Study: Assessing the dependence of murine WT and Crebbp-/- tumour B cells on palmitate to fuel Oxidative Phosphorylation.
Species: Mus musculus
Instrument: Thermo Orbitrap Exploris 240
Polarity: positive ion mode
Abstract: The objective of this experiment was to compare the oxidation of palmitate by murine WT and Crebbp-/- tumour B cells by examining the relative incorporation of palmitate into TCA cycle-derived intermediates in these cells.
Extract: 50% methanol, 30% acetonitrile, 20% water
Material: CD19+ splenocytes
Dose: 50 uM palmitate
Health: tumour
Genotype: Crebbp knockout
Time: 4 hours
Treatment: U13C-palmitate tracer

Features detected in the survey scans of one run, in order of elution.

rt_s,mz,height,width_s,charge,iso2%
912,95.219,5.5e4,5,-,-
913,168.951,3.5e5,15,-,-
913,274.903,3.0e5,5,-,-
913,686.332,2.7e5,8,-,-
913,832.315,1.3e5,13,-,-
913,226.994,1.3e5,7,-,-
913,203.085,1.2e5,20,-,-
913,358.881,9.0e4,19,-,-
913,664.850,8.7e4,5,-,-
913,374.858,7.0e4,10,-,-
914,128.957,7.7e5,5,-,-
914,234.927,5.6e5,13,-,-
914,128.959,2.6e5,8,-,-
914,166.975,1.9e5,18,-,-
914,594.834,1.6e5,16,-,-
914,128.961,1.4e5,14,-,-
914,783.780,1.2e5,13,-,-
914,666.322,1.1e5,9,-,-
914,656.803,1.1e5,18,-,-
915,128.957,6.1e5,5,-,-
915,128.962,1.0e5,5,-,-
915,173.078,7.6e4,6,-,-
916,192.138,8.4e4,144,-,-
916,136.112,7.2e4,30,-,-
916,271.188,6.6e4,11,-,-
916,402.016,5.4e4,12,-,-
917,194.118,9.9e5,5,-,-
917,140.972,8.9e4,50,-,-
919,406.203,7.5e4,9,-,-
919,144.982,6.4e4,15,-,-
919,261.121,5.9e4,11,-,-
919,250.178,5.6e4,11,-,-
919,316.188,5.3e4,9,-,-
919,206.943,5.3e4,12,-,-
920,194.118,1.1e6,5,-,-
922,808.800,8.0e4,5,-,-
922,892.782,7.4e4,5,-,-
922,830.781,6.2e4,6,-,-
922,710.364,5.7e4,5,-,-
922,819.791,1.2e5,5,-,-
922,212.088,1.0e5,8,-,-
922,777.799,9.9e4,5,-,-
922,850.790,9.4e4,5,-,-
922,735.808,9.3e4,5,-,-
922,766.808,9.2e4,5,-,-
922,861.782,9.0e4,5,-,-
922,693.817,7.0e4,7,-,-
923,78.956,9.2e5,4,-,-
923,670.804,1.5e5,7,-,-
923,816.787,1.5e5,6,-,-
923,754.786,1.1e5,5,-,-
923,524.821,1.1e5,7,-,-
923,608.803,9.8e4,9,-,-
923,724.818,7.6e4,6,-,-
923,630.785,7.3e4,6,-,-
923,858.777,6.0e4,5,-,-
923,838.768,5.5e4,6,-,-
923,785.786,5.5e4,5,-,-
924,356.856,5.1e5,7,-,-
924,334.874,4.1e5,8,-,-
924,396.849,3.1e5,7,-,-
924,462.821,2.1e5,7,-,-
924,542.858,2.1e5,7,-,-
924,418.857,2.0e5,7,-,-
924,648.822,1.5e5,7,-,-
924,312.892,1.4e5,9,-,-
924,732.804,1.4e5,7,-,-
924,586.821,1.2e5,7,-,-
924,224.912,1.1e5,8,-,-
924,692.786,1.0e5,7,-,-
924,568.785,9.5e4,7,-,-
924,502.813,9.0e4,7,-,-
924,710.822,7.3e4,7,-,-
924,546.803,6.8e4,6,-,-
924,774.795,6.3e4,3,-,-
924,714.769,6.0e4,7,-,-
925,194.118,1.1e6,14,-,-
925,290.884,1.0e6,8,1,7
925,440.838,1.8e5,7,-,-
925,502.839,1.5e5,8,-,-
925,564.839,1.4e5,7,-,-
925,480.857,1.3e5,8,-,-
925,396.875,1.3e5,7,-,-
925,268.902,1.2e5,9,-,-
925,748.778,1.2e5,5,-,-
925,686.778,1.0e5,5,-,-
925,186.918,9.7e4,10,-,-
925,832.761,8.6e4,5,-,-
925,770.760,7.1e4,4,-,-
925,626.840,6.0e4,9,-,-
925,708.760,5.8e4,4,-,-
926,104.071,6.8e5,21,-,-
926,412.823,2.0e5,7,-,-
926,478.794,1.3e5,6,-,-
926,456.812,1.2e5,7,-,-
926,518.813,1.2e5,5,-,-
926,664.796,1.2e5,6,-,-
926,602.795,8.7e4,6,-,-
926,540.795,7.7e4,6,-,-
926,518.787,6.0e4,5,-,-
